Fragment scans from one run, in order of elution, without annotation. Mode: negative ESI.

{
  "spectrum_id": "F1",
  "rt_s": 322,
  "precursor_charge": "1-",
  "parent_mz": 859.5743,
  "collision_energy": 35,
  "mz": [106.029,112.985,121.993,139.006,149.196,217.930,252.081,388.803,745.577,795.560],
  "I": [5,100,6,9,6,7,9,10,12,15]
}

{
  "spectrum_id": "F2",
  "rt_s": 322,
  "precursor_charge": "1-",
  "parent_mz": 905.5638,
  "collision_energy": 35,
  "mz": [100.933,115.920,158.975,284.325,317.056,397.094,543.624,566.590,709.480,750.853],
  "I": [60,52,100,9,8,8,9,9,8,9]
}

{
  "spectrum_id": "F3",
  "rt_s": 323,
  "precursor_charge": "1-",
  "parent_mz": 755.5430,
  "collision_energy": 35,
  "mz": [130.087,311.312,388.367,462.403,463.407,480.415,481.418,511.429,540.720,720.569],
  "I": [8,5,4,10,33,12,33,11,4,100]
}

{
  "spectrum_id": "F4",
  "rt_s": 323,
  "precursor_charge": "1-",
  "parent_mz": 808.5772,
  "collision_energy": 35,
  "mz": [108.142,113.993,122.017,129.941,139.186,311.268,629.514,762.421,767.216,808.576],
  "I": [17,22,21,22,26,33,46,38,32,100]
}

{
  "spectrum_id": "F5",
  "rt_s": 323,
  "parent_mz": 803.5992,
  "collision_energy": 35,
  "mz": [125.096,187.097,281.247,295.225,525.378,539.357,687.287,757.580,786.723,803.603],
  "I": [47,39,53,51,48,54,23,100,24,94]
}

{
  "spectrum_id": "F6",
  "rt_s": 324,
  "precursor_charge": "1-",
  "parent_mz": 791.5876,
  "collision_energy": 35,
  "mz": [130.086,168.113,186.123,336.325,425.274,488.420,506.430,536.441,745.582],
  "I": [6,6,6,4,5,31,29,20,100]
}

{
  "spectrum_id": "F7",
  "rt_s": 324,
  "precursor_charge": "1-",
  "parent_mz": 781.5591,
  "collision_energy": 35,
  "mz": [130.086,168.113,186.123,336.325,425.274,488.420,506.430,536.441,745.582,781.558],
  "I": [9,9,6,5,9,47,41,13,100,71]
}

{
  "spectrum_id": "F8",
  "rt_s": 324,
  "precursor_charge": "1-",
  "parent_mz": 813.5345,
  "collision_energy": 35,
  "mz": [96.032,107.020,112.985,124.854,224.210,227.227,333.858,337.702,502.194,685.527],
  "I": [11,11,100,11,16,15,19,17,18,37]
}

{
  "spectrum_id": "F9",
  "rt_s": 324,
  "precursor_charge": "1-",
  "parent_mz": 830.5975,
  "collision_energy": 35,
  "mz": [130.087,313.197,425.275,431.856,488.420,506.430,536.440,610.230,653.990,745.582],
  "I": [5,5,6,5,31,36,16,5,4,100]
}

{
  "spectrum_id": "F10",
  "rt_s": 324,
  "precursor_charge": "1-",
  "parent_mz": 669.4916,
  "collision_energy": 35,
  "mz": [126.998,180.801,293.210,345.768,441.236,502.863,571.313,615.417,653.605],
  "I": [57,59,100,62,57,60,69,67,63]
}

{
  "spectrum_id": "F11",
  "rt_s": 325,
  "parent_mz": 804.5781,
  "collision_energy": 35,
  "mz": [160.190,291.849,367.074,447.526,462.404,480.416,484.041,510.426,719.566,758.583],
  "I": [11,15,16,14,35,44,14,25,100,29]
}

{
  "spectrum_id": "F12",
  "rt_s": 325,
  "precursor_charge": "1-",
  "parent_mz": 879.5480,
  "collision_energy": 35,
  "mz": [100.933,115.920,146.832,158.974,162.152,223.027,309.786,407.966,703.381,833.658],
  "I": [87,27,17,100,18,20,20,24,30,40]
}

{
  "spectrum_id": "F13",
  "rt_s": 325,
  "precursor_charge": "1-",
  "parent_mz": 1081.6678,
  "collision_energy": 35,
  "mz": [118.039,122.027,160.941,189.952,308.055,591.100,615.561,806.793,837.630,1045.687],
  "I": [37,34,38,44,53,49,51,53,54,100]
}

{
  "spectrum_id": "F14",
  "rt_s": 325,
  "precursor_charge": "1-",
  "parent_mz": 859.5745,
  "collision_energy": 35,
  "mz": [112.985,139.006,141.142,187.063,189.985,369.950,538.079,683.623,745.581,806.547],
  "I": [100,5,5,5,6,6,8,6,20,8]
}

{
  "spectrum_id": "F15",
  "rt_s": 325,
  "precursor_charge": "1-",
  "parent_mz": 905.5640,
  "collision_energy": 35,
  "mz": [100.933,115.920,158.974,263.857,368.080,385.280,517.419,599.267,845.234,857.049],
  "I": [79,47,100,9,8,8,8,10,9,9]
}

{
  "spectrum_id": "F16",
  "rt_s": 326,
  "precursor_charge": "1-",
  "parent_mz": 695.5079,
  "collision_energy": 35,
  "mz": [264.946,281.245,282.251,306.028,438.334],
  "I": [59,100,96,62,89]
}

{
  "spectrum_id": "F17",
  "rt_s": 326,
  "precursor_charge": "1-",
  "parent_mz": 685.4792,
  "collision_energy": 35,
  "mz": [506.319,507.319,518.895,594.988,639.417,640.771],
  "I": [48,100,27,32,75,28]
}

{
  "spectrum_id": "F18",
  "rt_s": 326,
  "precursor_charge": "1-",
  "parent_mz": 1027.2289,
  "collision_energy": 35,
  "mz": [149.009,165.040,223.027,236.110,292.190,297.307,374.674,691.350,730.201,849.896],
  "I": [33,35,100,35,39,40,41,45,46,44]
}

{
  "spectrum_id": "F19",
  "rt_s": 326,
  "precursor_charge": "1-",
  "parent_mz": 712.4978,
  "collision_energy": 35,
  "mz": [83.014,170.121,324.247,329.132,456.190,477.716,540.645,618.581],
  "I": [81,80,87,83,88,100,86,97]
}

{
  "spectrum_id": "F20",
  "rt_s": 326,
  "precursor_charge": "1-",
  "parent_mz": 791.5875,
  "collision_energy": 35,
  "mz": [130.086,168.113,186.123,312.264,405.346,425.274,488.419,506.430,536.440,745.581],
  "I": [6,6,4,3,4,5,34,36,18,100]
}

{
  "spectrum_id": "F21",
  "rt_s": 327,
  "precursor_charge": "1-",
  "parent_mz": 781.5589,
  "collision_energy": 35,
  "mz": [130.087,168.113,186.124,336.325,425.274,488.419,506.430,536.440,745.581,781.558],
  "I": [7,6,6,4,7,43,46,15,100,70]
}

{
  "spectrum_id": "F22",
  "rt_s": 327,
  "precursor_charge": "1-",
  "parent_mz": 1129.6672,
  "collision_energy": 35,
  "mz": [111.965,132.158,144.129,158.911,450.124,576.567,595.025,1049.663,1093.689],
  "I": [9,10,11,12,16,15,14,48,100]
}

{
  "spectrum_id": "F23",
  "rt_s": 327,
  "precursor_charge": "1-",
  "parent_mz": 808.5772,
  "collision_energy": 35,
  "mz": [284.807,506.428,532.442,630.518,672.356,745.582,762.420,762.617,769.195,808.577],
  "I": [57,75,61,76,65,59,92,100,58,91]
}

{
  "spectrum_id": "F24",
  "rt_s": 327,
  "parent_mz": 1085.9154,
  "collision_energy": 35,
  "mz": [205.117,383.911,405.682,488.422,497.024,506.431,586.883,745.582,855.619,941.597],
  "I": [23,22,23,41,20,32,25,100,24,24]
}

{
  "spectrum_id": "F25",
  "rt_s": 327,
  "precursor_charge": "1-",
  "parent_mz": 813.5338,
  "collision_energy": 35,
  "mz": [98.070,107.102,112.985,122.052,161.065,172.136,685.527],
  "I": [8,11,100,16,13,14,39]
}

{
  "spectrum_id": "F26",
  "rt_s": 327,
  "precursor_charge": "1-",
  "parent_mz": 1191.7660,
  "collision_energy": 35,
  "mz": [173.220,196.875,277.179,418.716,574.314,607.398,700.799,915.595,969.604,1085.914],
  "I": [19,18,26,21,20,31,23,100,59,23]
}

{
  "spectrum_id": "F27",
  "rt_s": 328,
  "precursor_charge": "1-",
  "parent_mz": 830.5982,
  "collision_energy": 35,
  "mz": [130.087,168.113,235.284,336.322,355.326,385.402,488.420,506.430,536.439,745.582],
  "I": [11,10,10,12,10,10,40,43,26,100]
}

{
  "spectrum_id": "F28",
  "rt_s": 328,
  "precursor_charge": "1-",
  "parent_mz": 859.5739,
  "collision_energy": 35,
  "mz": [112.985,121.977,163.020,169.059,199.254,282.279,745.584],
  "I": [100,12,13,12,12,17,21]
}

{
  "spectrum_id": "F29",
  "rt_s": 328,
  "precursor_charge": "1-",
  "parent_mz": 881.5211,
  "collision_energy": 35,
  "mz": [99.978,112.985,112.989,124.162,143.989,279.811,303.136,318.672,685.523],
  "I": [21,100,24,25,30,34,37,37,65]
}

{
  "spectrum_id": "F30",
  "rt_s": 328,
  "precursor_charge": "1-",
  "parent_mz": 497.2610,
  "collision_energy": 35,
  "mz": [71.063,121.960,161.069,176.183,217.813,272.040,497.261],
  "I": [2,2,2,2,2,5,100]
}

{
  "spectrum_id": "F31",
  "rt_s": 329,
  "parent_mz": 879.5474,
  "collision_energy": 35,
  "mz": [115.920,158.975,233.902,331.375,439.271,519.335,519.385,662.725,705.438,833.663],
  "I": [53,100,54,51,59,62,64,56,57,70]
}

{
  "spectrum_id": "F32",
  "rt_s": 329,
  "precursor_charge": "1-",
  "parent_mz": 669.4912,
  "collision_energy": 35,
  "mz": [121.893,126.144,284.800,296.956,520.612,555.316,638.568,646.070],
  "I": [100,55,66,68,61,77,65,73]
}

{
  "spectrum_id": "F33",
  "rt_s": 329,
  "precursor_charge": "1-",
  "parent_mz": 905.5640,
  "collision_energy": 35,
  "mz": [100.933,108.130,112.863,115.920,142.995,158.974,239.168,504.370,542.084,549.666],
  "I": [77,9,9,38,10,100,13,15,17,16]
}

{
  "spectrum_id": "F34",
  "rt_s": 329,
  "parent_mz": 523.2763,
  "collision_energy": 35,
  "mz": [117.133,265.140,271.276,305.669,329.797,366.916,523.277],
  "I": [5,5,5,5,5,5,100]
}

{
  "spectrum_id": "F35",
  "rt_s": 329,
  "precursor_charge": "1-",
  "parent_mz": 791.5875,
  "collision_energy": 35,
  "mz": [130.086,168.113,186.124,336.325,405.346,425.274,488.420,506.430,536.441,745.581],
  "I": [7,6,5,4,4,7,36,36,17,100]
}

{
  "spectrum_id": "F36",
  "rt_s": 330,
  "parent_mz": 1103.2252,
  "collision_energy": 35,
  "mz": [122.853,163.868,194.104,223.027,271.954,355.155,487.838,546.011,548.450,654.396],
  "I": [43,47,53,100,65,55,53,58,51,56]
}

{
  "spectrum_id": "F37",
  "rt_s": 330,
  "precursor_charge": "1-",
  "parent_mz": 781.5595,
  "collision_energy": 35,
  "mz": [168.113,186.124,199.180,425.274,488.420,506.430,536.440,721.548,745.581,781.560],
  "I": [6,7,4,7,40,45,13,11,100,66]
}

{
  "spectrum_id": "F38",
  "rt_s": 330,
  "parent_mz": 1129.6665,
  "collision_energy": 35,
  "mz": [233.205,305.711,322.390,523.712,557.079,677.693,775.971,861.251,1049.660,1093.690],
  "I": [30,25,27,29,27,29,28,28,35,100]
}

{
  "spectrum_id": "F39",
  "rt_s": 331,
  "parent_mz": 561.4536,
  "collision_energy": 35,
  "mz": [112.985,115.882,121.926,163.969,244.889,314.315,335.357,491.759,515.388,561.453],
  "I": [19,5,6,4,5,5,6,5,12,100]
}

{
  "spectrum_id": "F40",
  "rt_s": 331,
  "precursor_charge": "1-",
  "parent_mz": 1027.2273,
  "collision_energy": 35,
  "mz": [134.095,223.027,273.159,274.962,289.054],
  "I": [51,100,62,66,74]
}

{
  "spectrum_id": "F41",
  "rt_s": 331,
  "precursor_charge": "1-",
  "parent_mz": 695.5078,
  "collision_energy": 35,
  "mz": [130.889,191.080,227.210,281.247,293.211,296.979,377.072,481.439,596.791,684.784],
  "I": [25,25,27,100,39,30,26,25,26,27]
}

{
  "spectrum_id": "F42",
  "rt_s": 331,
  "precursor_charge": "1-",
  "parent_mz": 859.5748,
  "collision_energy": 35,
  "mz": [112.985,394.244,432.247,569.335,620.677,693.002,700.401,712.808,732.117,795.558],
  "I": [100,35,37,33,33,36,39,35,35,73]
}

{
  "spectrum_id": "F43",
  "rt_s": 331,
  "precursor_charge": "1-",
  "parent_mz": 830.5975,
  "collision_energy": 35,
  "mz": [168.031,196.025,261.741,272.844,283.222,365.273,488.419,506.430,679.563,745.581],
  "I": [17,20,21,20,19,24,43,22,21,100]
}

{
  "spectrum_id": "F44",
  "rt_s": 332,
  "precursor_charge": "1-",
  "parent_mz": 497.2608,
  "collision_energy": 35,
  "mz": [121.879,166.212,199.055,208.229,272.040,317.028,337.973,354.290,459.813,497.261],
  "I": [2,1,1,1,5,1,1,2,2,100]
}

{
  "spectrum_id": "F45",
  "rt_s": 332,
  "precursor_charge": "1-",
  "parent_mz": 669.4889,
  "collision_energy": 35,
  "mz": [99.067,127.160,147.106,170.094,485.760,541.434],
  "I": [76,100,91,85,82,83]
}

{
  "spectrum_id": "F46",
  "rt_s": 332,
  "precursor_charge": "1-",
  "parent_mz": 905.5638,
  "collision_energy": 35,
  "mz": [100.933,115.920,158.974,262.253,360.360,377.921,480.664,490.783,630.338,721.696],
  "I": [91,69,100,44,35,36,38,36,40,40]
}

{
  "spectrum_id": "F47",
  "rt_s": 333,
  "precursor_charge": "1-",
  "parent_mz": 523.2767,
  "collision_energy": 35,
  "mz": [122.002,124.023,140.841,152.909,395.681,469.210,523.277],
  "I": [10,9,12,10,10,18,100]
}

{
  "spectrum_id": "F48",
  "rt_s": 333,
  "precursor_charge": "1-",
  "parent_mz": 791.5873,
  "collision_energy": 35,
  "mz": [130.086,168.113,186.123,405.346,425.275,488.419,506.430,536.440,745.581,791.590],
  "I": [8,10,5,6,7,40,36,19,100,6]
}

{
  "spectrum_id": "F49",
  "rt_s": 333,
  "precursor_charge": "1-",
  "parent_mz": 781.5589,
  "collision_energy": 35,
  "mz": [130.087,168.113,336.324,488.420,506.431,536.441,644.158,721.548,745.581,781.559],
  "I": [9,7,5,41,33,12,6,9,100,59]
}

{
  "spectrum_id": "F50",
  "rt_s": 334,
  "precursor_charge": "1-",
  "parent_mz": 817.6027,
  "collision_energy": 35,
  "mz": [168.113,186.124,198.970,290.928,345.326,451.050,514.436,532.445,562.457,771.597],
  "I": [11,7,6,7,6,7,26,28,19,100]
}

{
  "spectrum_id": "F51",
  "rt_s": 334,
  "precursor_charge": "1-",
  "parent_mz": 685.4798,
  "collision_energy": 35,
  "mz": [89.962,94.890,112.985,131.861,332.863,390.678,507.318,639.416],
  "I": [23,21,26,26,26,28,100,62]
}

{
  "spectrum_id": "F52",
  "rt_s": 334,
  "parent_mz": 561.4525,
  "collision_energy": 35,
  "mz": [89.925,112.985,189.012,245.094,350.356,409.875,509.097,518.326,561.448],
  "I": [28,100,26,29,25,25,27,26,65]
}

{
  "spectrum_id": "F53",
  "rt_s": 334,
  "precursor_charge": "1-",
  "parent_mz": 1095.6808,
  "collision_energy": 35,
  "mz": [119.034,122.105,134.979,163.943,213.976,942.159,974.546,1015.676,1030.303,1059.701],
  "I": [30,26,26,30,31,43,35,44,44,100]
}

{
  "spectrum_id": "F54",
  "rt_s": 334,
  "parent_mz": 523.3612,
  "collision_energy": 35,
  "mz": [112.985,230.977,252.099,283.243,329.954],
  "I": [100,69,61,64,68]
}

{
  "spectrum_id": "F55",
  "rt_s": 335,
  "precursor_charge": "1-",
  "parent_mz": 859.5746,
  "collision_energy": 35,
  "mz": [112.985,198.782,207.804,326.167,407.189,484.389,576.419,586.269,759.039,795.560],
  "I": [100,35,37,38,44,52,39,38,49,60]
}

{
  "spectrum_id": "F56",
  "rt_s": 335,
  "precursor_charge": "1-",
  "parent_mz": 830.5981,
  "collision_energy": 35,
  "mz": [142.159,155.982,237.300,245.066,353.083,678.502,744.961,745.580,774.349,830.607],
  "I": [56,58,62,70,67,74,74,100,92,79]
}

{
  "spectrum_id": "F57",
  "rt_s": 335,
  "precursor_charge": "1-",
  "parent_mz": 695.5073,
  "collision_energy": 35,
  "mz": [89.043,108.870,121.950,153.067,230.879,281.247,307.818,355.395,667.526,679.137],
  "I": [38,47,44,44,43,100,45,41,56,48]
}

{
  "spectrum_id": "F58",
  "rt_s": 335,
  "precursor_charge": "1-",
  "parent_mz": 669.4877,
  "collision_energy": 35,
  "mz": [94.426,173.400,173.410,185.819,260.439,299.546,304.413,398.940],
  "I": [14,46,100,17,17,17,20,17]
}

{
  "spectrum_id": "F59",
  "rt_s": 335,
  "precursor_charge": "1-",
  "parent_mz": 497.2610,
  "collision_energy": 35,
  "mz": [112.985,152.932,249.112,322.707,326.986,391.233,423.168,451.291,497.261],
  "I": [8,8,8,8,7,10,8,10,100]
}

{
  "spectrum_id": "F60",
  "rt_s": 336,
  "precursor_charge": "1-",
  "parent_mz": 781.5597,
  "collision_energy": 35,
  "mz": [284.151,285.939,330.657,376.901,438.060,488.421,506.432,632.469,745.582,781.560],
  "I": [15,12,12,12,13,40,33,14,100,68]
}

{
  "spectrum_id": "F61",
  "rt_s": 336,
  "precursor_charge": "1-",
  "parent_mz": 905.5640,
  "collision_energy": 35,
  "mz": [100.933,111.105,114.146,115.920,118.032,158.974,195.138,210.784,579.641,875.107],
  "I": [98,56,45,46,51,100,67,65,72,72]
}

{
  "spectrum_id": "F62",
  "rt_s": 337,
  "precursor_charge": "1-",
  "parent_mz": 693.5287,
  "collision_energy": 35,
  "mz": [138.178,162.995,210.136,517.460,629.519,634.652,647.335,647.532,693.527],
  "I": [4,5,4,21,12,5,6,13,100]
}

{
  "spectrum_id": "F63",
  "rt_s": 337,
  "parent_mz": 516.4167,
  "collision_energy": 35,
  "mz": [85.984,124.848,398.242,413.229,497.566],
  "I": [81,78,89,97,100]
}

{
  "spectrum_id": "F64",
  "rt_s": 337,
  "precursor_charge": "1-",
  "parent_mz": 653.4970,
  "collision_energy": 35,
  "mz": [81.977,89.088,140.068,257.199,310.670,388.722,541.327],
  "I": [88,96,91,89,87,99,100]
}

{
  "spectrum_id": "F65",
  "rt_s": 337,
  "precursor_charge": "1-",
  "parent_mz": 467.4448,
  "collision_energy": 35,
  "mz": [69.907,81.055,119.149,195.030,265.033,265.917,287.974,408.759,467.445],
  "I": [8,7,7,7,8,8,7,8,100]
}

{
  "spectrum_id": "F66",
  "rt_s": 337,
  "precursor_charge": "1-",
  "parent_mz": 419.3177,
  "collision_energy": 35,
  "mz": [78.014,78.962,89.024,125.836,148.956,212.986,348.700,355.250,357.282,375.274],
  "I": [17,21,100,17,18,16,19,21,49,36]
}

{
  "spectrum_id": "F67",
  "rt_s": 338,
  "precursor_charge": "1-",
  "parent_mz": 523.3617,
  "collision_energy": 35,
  "mz": [101.128,182.907,196.781,381.807,383.678,392.110,398.144,505.535],
  "I": [92,84,94,86,100,81,85,86]
}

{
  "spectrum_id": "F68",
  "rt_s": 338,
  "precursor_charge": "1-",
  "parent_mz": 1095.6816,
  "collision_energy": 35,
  "mz": [170.793,173.179,198.210,233.744,254.302,505.039,547.381,1015.680,1059.702,1065.565],
  "I": [22,23,21,23,23,25,25,44,100,30]
}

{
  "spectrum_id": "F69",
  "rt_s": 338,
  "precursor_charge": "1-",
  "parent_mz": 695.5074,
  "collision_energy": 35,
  "mz": [274.771,281.247,310.932,323.238,656.951],
  "I": [66,100,57,76,72]
}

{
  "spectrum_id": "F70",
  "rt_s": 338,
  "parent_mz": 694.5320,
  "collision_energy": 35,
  "mz": [114.844,139.991,313.000,407.696,518.462,579.858,694.531],
  "I": [8,7,8,9,14,8,100]
}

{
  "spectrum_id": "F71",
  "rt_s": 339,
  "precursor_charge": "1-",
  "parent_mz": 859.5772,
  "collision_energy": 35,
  "mz": [102.001,104.096,112.985,121.994,126.854,184.103,234.987,398.763,414.158,795.560],
  "I": [32,28,58,51,34,51,56,50,52,100]
}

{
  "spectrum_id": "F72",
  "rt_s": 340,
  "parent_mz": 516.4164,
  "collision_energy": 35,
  "mz": [119.887,121.858,123.959,138.109,146.178,183.072,264.976,304.294,364.023,392.928],
  "I": [98,82,84,78,81,100,86,83,90,92]
}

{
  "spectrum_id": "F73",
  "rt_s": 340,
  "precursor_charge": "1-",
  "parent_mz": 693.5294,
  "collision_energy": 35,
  "mz": [86.956,164.152,431.800,458.491,517.459,629.326,629.519,647.329,647.530,693.528],
  "I": [7,7,8,8,22,7,26,12,32,100]
}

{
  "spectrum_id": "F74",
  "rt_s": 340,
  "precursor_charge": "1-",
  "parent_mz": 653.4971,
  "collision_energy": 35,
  "mz": [195.058,226.952,397.970,467.514,502.060,521.137,562.644,590.741,650.922],
  "I": [100,86,90,99,84,81,85,88,86]
}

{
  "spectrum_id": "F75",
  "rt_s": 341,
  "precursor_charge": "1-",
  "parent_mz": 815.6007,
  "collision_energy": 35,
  "mz": [179.107,180.082,197.117,281.247,285.873,316.922,386.733,411.313,459.150,815.600],
  "I": [15,14,11,24,12,12,11,12,13,100]
}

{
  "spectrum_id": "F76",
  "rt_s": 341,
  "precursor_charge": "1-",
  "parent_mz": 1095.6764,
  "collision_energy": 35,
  "mz": [122.092,124.898,129.880,263.015,440.260,479.320,514.500,843.929,852.816,984.799],
  "I": [62,53,61,74,84,82,78,100,86,87]
}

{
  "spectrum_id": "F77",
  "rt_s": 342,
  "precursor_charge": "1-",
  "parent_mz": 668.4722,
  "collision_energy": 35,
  "mz": [84.908,112.985,254.206,319.852,374.798,437.173,554.612,636.638],
  "I": [59,78,93,79,85,69,100,72]
}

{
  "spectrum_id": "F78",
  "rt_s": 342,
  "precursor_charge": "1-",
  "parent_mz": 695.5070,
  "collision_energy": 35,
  "mz": [104.658,109.155,113.701,115.782,121.258,122.073,163.570,173.407,212.165,296.886],
  "I": [10,8,8,7,8,10,8,100,7,9]
}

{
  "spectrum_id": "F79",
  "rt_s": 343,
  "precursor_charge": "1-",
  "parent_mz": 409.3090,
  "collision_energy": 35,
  "mz": [121.849,121.853,274.749,378.745,400.487,409.309],
  "I": [3,3,3,2,2,100]
}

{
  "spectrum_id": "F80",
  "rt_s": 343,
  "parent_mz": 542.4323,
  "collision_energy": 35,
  "mz": [118.145,122.025,144.970,294.287,310.283,330.813,354.687,488.088],
  "I": [72,76,66,75,76,75,100,72]
}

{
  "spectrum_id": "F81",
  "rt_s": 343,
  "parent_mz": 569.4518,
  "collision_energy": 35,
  "mz": [101.099,220.205,255.316,293.047,293.257,314.157,391.232,503.867,523.330,528.245],
  "I": [5,5,5,5,6,5,100,5,44,5]
}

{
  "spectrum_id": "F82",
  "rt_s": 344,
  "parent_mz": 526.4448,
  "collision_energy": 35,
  "mz": [84.987,176.117,186.928,517.698],
  "I": [54,57,100,68]
}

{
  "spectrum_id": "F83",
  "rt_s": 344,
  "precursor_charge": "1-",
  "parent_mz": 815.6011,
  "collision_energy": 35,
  "mz": [179.107,197.118,255.232,258.139,281.247,284.728,446.737,466.460,514.057,815.601],
  "I": [15,17,13,13,18,12,14,14,15,100]
}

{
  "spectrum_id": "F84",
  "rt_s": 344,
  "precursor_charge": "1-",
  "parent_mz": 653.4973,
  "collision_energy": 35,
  "mz": [90.007,106.953,176.919,370.758,634.687],
  "I": [88,91,88,94,100]
}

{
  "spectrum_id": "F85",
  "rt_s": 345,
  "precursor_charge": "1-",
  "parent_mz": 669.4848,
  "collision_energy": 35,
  "mz": [89.938,151.171,311.054,355.836],
  "I": [89,79,85,100]
}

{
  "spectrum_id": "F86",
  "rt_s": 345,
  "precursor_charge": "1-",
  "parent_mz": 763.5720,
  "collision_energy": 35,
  "mz": [162.019,195.818,199.096,300.067,313.798,494.433,628.520,629.520,719.375,719.567],
  "I": [8,10,13,10,10,12,20,67,19,100]
}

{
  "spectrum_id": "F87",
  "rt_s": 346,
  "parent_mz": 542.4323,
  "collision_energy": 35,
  "mz": [78.938,94.126,101.679,104.619,122.026,142.417,173.408,182.484,186.329,197.629],
  "I": [12,11,10,13,10,13,100,11,10,11]
}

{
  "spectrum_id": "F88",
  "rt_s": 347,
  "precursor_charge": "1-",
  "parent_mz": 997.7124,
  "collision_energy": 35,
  "mz": [144.899,146.875,149.107,171.102,255.231,395.178,436.316,918.689,931.363],
  "I": [76,64,65,78,100,93,86,97,79]
}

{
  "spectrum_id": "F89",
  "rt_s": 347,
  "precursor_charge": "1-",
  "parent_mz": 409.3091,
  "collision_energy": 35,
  "mz": [66.977,122.053,224.003,391.024,409.310],
  "I": [6,9,7,8,100]
}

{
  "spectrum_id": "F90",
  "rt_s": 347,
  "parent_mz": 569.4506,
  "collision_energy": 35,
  "mz": [122.010,178.193,220.776,298.819,322.357,384.728,391.232,427.813,503.927,523.329],
  "I": [6,6,6,6,7,6,100,6,5,52]
}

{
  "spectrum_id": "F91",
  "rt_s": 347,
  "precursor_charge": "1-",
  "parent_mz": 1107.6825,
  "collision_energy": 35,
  "mz": [114.028,115.875,182.824,183.075,222.251,262.819,740.776],
  "I": [67,58,92,85,96,90,100]
}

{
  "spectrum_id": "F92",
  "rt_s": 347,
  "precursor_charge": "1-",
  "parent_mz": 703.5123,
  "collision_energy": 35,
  "mz": [113.024,213.910,230.054,230.902,466.942,494.053,630.002],
  "I": [100,72,71,71,74,74,87]
}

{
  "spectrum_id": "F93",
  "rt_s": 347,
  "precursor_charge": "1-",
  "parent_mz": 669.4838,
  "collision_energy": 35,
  "mz": [104.106,118.078,122.091,122.097,125.882,126.972,171.015,309.249,539.263],
  "I": [80,100,95,74,83,74,75,88,81]
}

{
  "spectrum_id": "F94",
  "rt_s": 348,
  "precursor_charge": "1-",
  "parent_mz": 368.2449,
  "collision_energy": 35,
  "mz": [156.998,199.045,220.771,224.076,234.177,266.014,268.065,296.097,319.702,324.092],
  "I": [20,27,16,56,16,21,17,60,16,100]
}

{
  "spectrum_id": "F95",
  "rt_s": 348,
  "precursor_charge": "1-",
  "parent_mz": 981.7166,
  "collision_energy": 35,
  "mz": [104.868,141.132,162.952,204.166,287.971,456.830,668.635,682.717,704.875,729.856],
  "I": [47,63,70,92,77,91,87,92,81,100]
}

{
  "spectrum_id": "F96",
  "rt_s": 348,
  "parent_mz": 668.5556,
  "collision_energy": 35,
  "mz": [122.104,140.849,238.816,319.026,655.288,656.534],
  "I": [93,100,88,87,90,91]
}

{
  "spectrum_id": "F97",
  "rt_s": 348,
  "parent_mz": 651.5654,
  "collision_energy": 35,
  "mz": [81.895,122.064,150.019,174.955,263.225,321.841,537.454,539.993,565.232],
  "I": [67,84,59,100,60,67,76,75,77]
}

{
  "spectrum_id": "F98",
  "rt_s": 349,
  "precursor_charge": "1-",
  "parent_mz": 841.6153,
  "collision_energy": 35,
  "mz": [187.887,281.247,283.300,295.777,457.112,476.118,673.373,777.552,795.561,841.615],
  "I": [16,20,17,17,18,20,22,24,51,100]
}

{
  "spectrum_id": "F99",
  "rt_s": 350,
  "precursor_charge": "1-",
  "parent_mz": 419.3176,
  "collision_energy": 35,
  "mz": [84.915,89.024,134.884,148.949,148.956,175.857,319.103,326.080,357.283,375.273],
  "I": [22,100,18,18,24,17,17,18,36,28]
}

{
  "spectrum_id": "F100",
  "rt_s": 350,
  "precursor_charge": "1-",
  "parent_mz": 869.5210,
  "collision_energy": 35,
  "mz": [112.985,121.972,158.156,176.170,196.177,245.201,253.893,269.762,553.273,671.441],
  "I": [100,47,42,47,49,46,55,41,47,51]
}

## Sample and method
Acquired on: Obitrap ID-X Tribrid
Method: HILIC, negative ESI, metabolomics
Run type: pooled QC
Run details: material: Bone
Study: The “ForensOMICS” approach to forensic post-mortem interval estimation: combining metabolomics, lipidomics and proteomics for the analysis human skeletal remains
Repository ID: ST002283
